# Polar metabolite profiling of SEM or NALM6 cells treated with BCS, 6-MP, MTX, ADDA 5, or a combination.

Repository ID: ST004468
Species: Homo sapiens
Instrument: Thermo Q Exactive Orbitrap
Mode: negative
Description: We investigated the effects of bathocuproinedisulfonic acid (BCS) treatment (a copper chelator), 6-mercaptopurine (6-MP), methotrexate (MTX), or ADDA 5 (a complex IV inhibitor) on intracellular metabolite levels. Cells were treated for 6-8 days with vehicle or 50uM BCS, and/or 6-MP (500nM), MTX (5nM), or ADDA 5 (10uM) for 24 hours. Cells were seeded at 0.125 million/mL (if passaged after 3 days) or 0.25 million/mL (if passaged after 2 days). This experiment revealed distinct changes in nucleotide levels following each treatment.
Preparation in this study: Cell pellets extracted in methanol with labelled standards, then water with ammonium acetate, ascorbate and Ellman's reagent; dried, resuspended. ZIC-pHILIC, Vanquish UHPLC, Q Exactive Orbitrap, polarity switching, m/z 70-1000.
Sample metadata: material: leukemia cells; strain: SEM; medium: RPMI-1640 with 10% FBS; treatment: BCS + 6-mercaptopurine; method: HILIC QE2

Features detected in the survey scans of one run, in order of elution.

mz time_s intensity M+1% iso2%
359.024 519 2.1e5 - -
394.985 519 1.9e5 - -
507.985 519 1.9e5 - -
130.024 521 1.3e6 - -
197.809 521 7.7e5 - -
291.053 521 3.6e5 - -
297.023 521 3.4e5 - -
350.042 521 2.7e5 - -
210.984 521 2.7e5 - -
100.012 521 2.6e5 - -
350.054 521 2.1e5 - -
343.029 521 2.0e5 - -
277.944 521 1.9e5 - -
515.089 522 2.8e5 - -
208.987 522 5.7e5 - -
308.099 522 4.2e5 - -
174.042 522 3.9e5 - -
215.033 522 3.2e5 - -
324.066 522 2.4e5 - -
395.084 522 2.3e5 32 -
231.052 523 9.6e5 10 -
226.997 523 1.9e6 - -
144.970 523 1.8e6 - -
228.994 523 6.9e5 - -
423.059 523 2.4e5 - -
264.072 523 2.4e5 - -
393.079 523 2.1e5 43 -
423.090 525 7.6e5 16 10
506.981 525 3.9e5 - -
395.064 525 2.3e5 - -
364.058 526 1.8e6 - -
75.009 526 7.4e5 - -
141.032 526 7.4e5 - -
319.048 526 4.7e5 15 -
139.986 526 4.4e5 - -
292.074 526 3.0e5 - -
164.983 526 2.4e5 - -
74.025 526 2.3e5 - -
220.047 526 2.3e5 - -
123.021 526 2.0e5 - -
305.052 528 1.1e6 - -
234.062 528 9.7e5 12 -
237.062 528 3.0e5 - -
323.062 528 1.5e6 - -
308.068 528 7.0e5 - -
118.052 528 6.8e5 - -
155.036 528 5.8e5 - -
139.053 528 5.7e5 - -
242.080 528 5.0e5 - -
391.089 528 4.4e5 15 -
123.063 528 4.4e5 - -
375.086 528 3.4e5 32 -
484.019 528 2.7e5 - -
333.046 528 2.4e5 - -
337.059 529 2.2e6 11 10
130.052 529 2.0e6 6 -
211.002 529 1.1e6 - -
439.149 529 7.2e5 26 -
179.021 529 6.8e5 - -
165.099 529 6.0e5 - -
233.067 529 4.9e5 - -
352.058 529 4.3e5 - -
307.031 529 3.1e5 - -
325.041 529 2.8e5 - -
165.027 529 2.1e5 - -
233.031 529 2.1e5 - -
295.067 529 2.0e5 - -
200.998 529 1.9e5 - -
353.054 530 1.2e6 14 -
195.052 531 2.8e6 8 4
353.071 531 7.5e5 12 -
369.085 531 6.6e5 - -
336.063 531 5.0e5 - -
310.067 531 3.7e5 - -
373.045 531 3.2e5 21 -
469.101 531 3.1e5 - -
162.042 531 3.0e5 - -
331.088 531 2.8e5 - -
422.144 531 2.6e5 22 -
155.002 531 2.1e5 - -
137.026 531 1.9e5 - -
280.029 532 1.9e5 - -
311.062 532 1.7e6 - -
75.009 532 1.2e6 - -
125.026 532 1.0e6 - -
80.965 532 7.5e5 - -
171.008 532 7.3e5 - -
215.057 532 5.9e5 - -
143.036 532 4.7e5 - -
187.023 532 4.5e5 - -
284.041 532 4.4e5 - -
256.096 532 4.0e5 - -
197.023 532 3.2e5 - -
191.037 532 3.0e5 - -
562.954 532 2.9e5 - -
273.073 532 2.5e5 - -
241.083 532 2.1e5 - -
664.120 533 2.0e5 - -
341.079 534 1.1e6 12 -
163.075 534 7.1e5 - -
154.063 534 4.3e5 - -
121.031 534 3.7e5 - -
355.034 534 3.0e5 - -
357.068 534 2.9e5 - -
294.083 534 2.6e5 - -
379.089 535 2.2e5 - -
145.022 535 4.1e5 - -
124.000 535 3.9e5 - -
318.096 535 3.1e5 - -
159.031 535 2.5e5 - -
274.057 535 2.4e5 - -
165.053 535 2.2e5 - -
276.073 535 2.1e5 - -
172.026 535 2.0e5 - -
371.020 536 1.2e6 16 -
439.090 537 1.7e6 18 -
151.005 537 1.7e6 8 -
383.064 537 1.1e6 16 2
287.041 537 4.8e5 - -
377.054 537 4.1e5 - -
193.036 537 3.3e5 - -
92.048 537 3.2e5 - -
229.036 537 3.1e5 - -
88.040 537 2.8e5 - -
382.068 537 2.7e5 - -
123.010 537 2.6e5 - -
367.069 537 2.3e5 - -
317.050 537 2.1e5 - -
267.061 537 2.0e5 - -
438.094 538 4.5e5 - -
291.072 538 1.6e6 - -
247.046 538 1.4e6 9 -
255.992 538 4.2e5 - -
76.970 538 3.3e5 - -
381.084 539 1.9e5 - -
168.014 540 2.5e6 - -
266.060 540 1.0e6 - -
382.080 540 3.4e5 - -
145.010 540 3.2e5 - -
166.055 540 2.6e5 - -
137.037 540 2.4e5 - -
364.070 540 2.1e5 31 -
212.003 540 2.0e5 - -
321.081 541 5.5e5 - -
419.064 541 4.2e5 18 -
320.965 541 3.4e5 - -
335.062 541 1.5e6 - -
212.076 541 1.1e6 - -
563.950 541 9.6e5 26 -
91.022 541 3.5e5 - -
169.063 541 3.2e5 - -
377.073 541 2.9e5 - -
133.042 541 2.7e5 - -
435.079 543 2.3e6 20 6
343.042 543 9.1e5 - -
145.063 543 6.3e5 - -
110.026 543 2.9e5 - -
346.056 544 1.1e6 11 -
383.986 544 5.8e5 - -
465.070 544 3.5e5 20 -
345.028 544 2.8e5 - -
407.064 544 2.3e5 - -
219.176 544 2.2e5 - -
168.044 546 4.6e5 - -
144.032 546 3.8e5 - -
246.034 546 3.2e5 - -
148.035 546 3.1e5 - -
333.028 546 2.8e5 - -
405.029 546 2.5e5 - -
379.033 546 2.3e5 - -
155.994 546 2.0e5 - -
364.992 547 1.9e6 30 -
349.059 547 1.3e6 12 -
391.033 547 1.1e6 14 -
260.993 547 1.0e6 - -
276.988 547 9.9e5 - -
229.987 547 9.7e5 - -
363.038 547 8.9e5 14 -
408.060 547 4.6e5 20 -
426.938 547 4.2e5 - -
380.064 547 4.1e5 - -
409.044 547 3.9e5 19 -
275.013 547 3.4e5 - -
348.063 547 2.9e5 - -
381.049 547 2.8e5 - -
362.042 547 2.4e5 - -
445.043 547 1.9e5 - -
662.104 547 1.6e6 27 -
102.020 547 6.5e5 - -
303.466 547 5.9e5 - -
390.037 547 3.6e5 - -
171.031 547 3.1e5 - -
142.016 547 2.5e5 - -
540.054 548 1.2e6 23 4
449.075 548 5.9e5 15 -
71.014 548 2.5e6 - -
89.024 548 1.6e6 - -
203.021 548 8.2e5 - -
317.032 548 6.1e5 - -
347.043 548 5.2e5 12 -
390.049 548 4.5e5 19 -
363.057 548 4.5e5 - -
429.049 548 3.1e5 - -
109.042 548 2.9e5 - -
280.068 548 2.7e5 - -
115.078 548 2.2e5 - -
366.069 548 2.1e5 - -
361.023 548 1.9e5 - -
390.998 548 1.9e5 - -
387.038 550 6.7e5 14 61
192.024 550 2.4e6 - -
374.042 550 2.4e6 - -
127.053 550 1.6e6 - -
261.062 550 8.8e5 14 -
199.037 550 8.7e5 - -
339.058 550 8.0e5 - -
217.036 550 6.4e5 - -
379.052 550 5.8e5 - -
88.988 550 4.5e5 - -
341.073 550 3.4e5 - -
321.014 550 2.2e5 - -
461.075 550 1.9e5 - -
308.981 551 6.4e5 - -
152.990 551 5.3e5 - -
456.087 551 5.0e5 7 -
229.987 551 4.4e5 - -
608.943 551 3.9e5 - -
570.998 551 3.7e5 17 -
260.993 551 3.6e5 - -
522.089 551 3.6e5 8 -
273.093 551 2.8e5 - -
441.089 551 2.5e5 - -
394.052 551 2.2e5 - -
609.937 553 1.9e5 24 -
300.039 553 2.6e6 14 2
838.141 553 1.8e6 - -
393.080 553 3.9e5 - -
392.053 553 3.6e5 - -
303.037 553 3.2e5 - -
365.036 553 3.1e5 - -
381.027 553 2.5e5 - -
217.047 554 2.5e6 - -
322.022 554 8.9e5 - -
375.003 556 1.9e6 - -
607.939 556 1.9e6 - -
389.013 556 6.8e5 - -
287.041 556 5.4e5 4 -
570.998 556 5.0e5 - -
271.004 556 4.4e5 - -
407.013 556 4.0e5 - -
275.041 556 3.6e5 - -
310.078 556 3.5e5 - -
332.076 557 7.5e5 - -
175.315 557 7.5e5 - -
231.063 557 7.3e5 - -
259.046 557 4.5e5 - -
264.073 557 4.5e5 - -
317.052 557 3.5e5 - -
86.001 559 2.5e6 - -
117.009 559 1.3e6 - -
353.993 559 9.5e5 - -
234.992 559 7.5e5 - -
393.014 559 6.4e5 - -
80.965 559 6.3e5 - -
565.036 559 4.4e5 - -
375.015 559 4.0e5 - -
157.015 560 1.7e6 - -
131.036 560 1.5e6 - -
229.977 560 1.2e6 - -
72.993 560 7.1e5 - -
386.066 560 4.1e5 - -
543.059 560 3.6e5 - -
182.010 562 1.9e6 - -
334.076 562 9.2e5 - -
114.973 562 5.9e5 - -
374.054 562 4.9e5 - -
175.007 563 2.4e6 - -
406.009 563 1.9e6 - -
83.014 563 1.3e6 - -
131.047 563 1.2e6 - -
73.029 563 1.0e6 - -
115.038 563 5.5e5 - -
293.051 563 3.6e5 - -
253.002 565 1.0e6 - -
361.048 565 9.8e5 - -
130.016 565 7.6e5 - -
382.063 565 4.2e5 - -
447.059 565 3.7e5 - -
472.056 565 3.1e5 - -
423.078 566 2.3e5 11 -
459.087 566 2.3e5 - -
85.029 566 2.8e6 - -
175.000 566 2.5e6 - -
175.050 566 2.3e6 - -
549.058 566 6.0e5 17 -
682.131 566 4.3e5 11 -
276.987 566 3.7e5 - -
308.981 566 3.3e5 - -
515.114 566 3.2e5 - -
321.083 566 3.0e5 - -
112.990 567 1.7e6 - -
272.089 567 9.9e5 - -
319.031 567 4.0e5 - -
309.046 567 4.0e5 - -
361.022 567 3.9e5 - -
395.084 567 3.7e5 - -
445.091 567 3.6e5 - -
535.075 567 3.1e5 - -
256.237 567 3.0e5 - -
337.077 567 2.9e5 - -
437.020 569 1.9e5 24 -
381.981 569 2.3e6 20 16
379.089 569 7.1e5 - -
263.041 569 4.8e5 - -
374.030 569 3.2e5 - -
571.055 569 3.1e5 13 -
507.080 569 2.6e5 - -
419.009 569 2.4e5 - -
169.015 570 6.5e5 - -
291.072 570 6.3e5 6 -
373.027 570 5.7e5 - -
349.042 570 5.6e5 - -
333.067 570 3.7e5 - -
259.985 570 3.2e5 - -
488.074 570 3.0e5 - -
273.092 570 2.4e5 - -
349.078 570 2.3e5 - -
247.046 572 2.1e6 - -
321.046 572 1.8e6 13 -
201.041 572 4.4e5 - -
327.047 572 4.2e5 - -
229.047 572 3.1e5 - -
237.061 572 2.9e5 - -
375.055 572 2.5e5 - -
281.050 572 2.4e5 - -
468.098 572 2.4e5 - -
449.074 572 2.3e5 - -
255.062 572 2.1e5 - -
450.087 572 1.9e5 - -
290.990 573 7.1e5 - -
183.030 573 7.0e5 - -
391.088 573 6.5e5 - -
392.052 573 5.3e5 - -
139.005 573 4.5e5 - -
535.027 573 4.3e5 - -
410.103 573 4.1e5 - -
185.987 573 4.1e5 - -
243.062 573 3.7e5 - -
188.057 573 3.6e5 - -
505.064 573 3.2e5 - -
115.078 573 2.5e5 - -
460.078 573 2.5e5 - -
534.958 573 2.2e5 - -
538.030 573 2.0e5 - -
461.074 574 6.9e5 28 -
292.067 575 1.0e6 - -
219.052 575 9.2e5 - -
283.264 575 7.3e5 - -
369.057 575 4.5e5 - -
489.069 575 4.3e5 - -
123.010 575 3.9e5 - -
337.089 575 3.5e5 - -
295.067 575 3.3e5 - -
390.049 575 3.3e5 - -
437.033 575 2.8e5 - -
229.035 575 2.8e5 - -
327.034 575 2.6e5 10 -
335.964 575 2.5e5 - -
222.044 575 2.2e5 - -
465.070 575 2.1e5 - -
393.048 576 1.8e6 14 9
175.012 576 1.1e6 - -
75.009 576 8.5e5 - -
161.010 576 7.7e5 - -
175.003 576 6.1e5 - -
389.034 576 5.1e5 - -
392.064 576 4.5e5 - -
259.046 576 4.2e5 - -
528.023 576 4.2e5 16 -
338.073 576 3.9e5 8 -
389.084 576 3.6e5 - -
128.000 576 3.2e5 - -
349.059 576 3.0e5 - -
262.057 576 2.2e5 - -
390.998 576 2.1e5 - -
279.061 576 2.1e5 - -
237.062 576 2.0e5 - -
319.079 577 2.7e5 - -
89.024 578 9.8e5 - -
317.032 578 4.7e5 - -
348.058 578 2.1e5 - -
249.062 579 3.3e5 - -
175.015 579 1.2e6 - -
534.123 579 6.2e5 - -
287.041 579 5.6e5 15 -
201.022 579 4.9e5 - -
248.050 579 2.6e5 - -
344.048 579 2.0e5 - -
152.061 581 1.7e6 - -
573.032 581 1.6e6 18 5
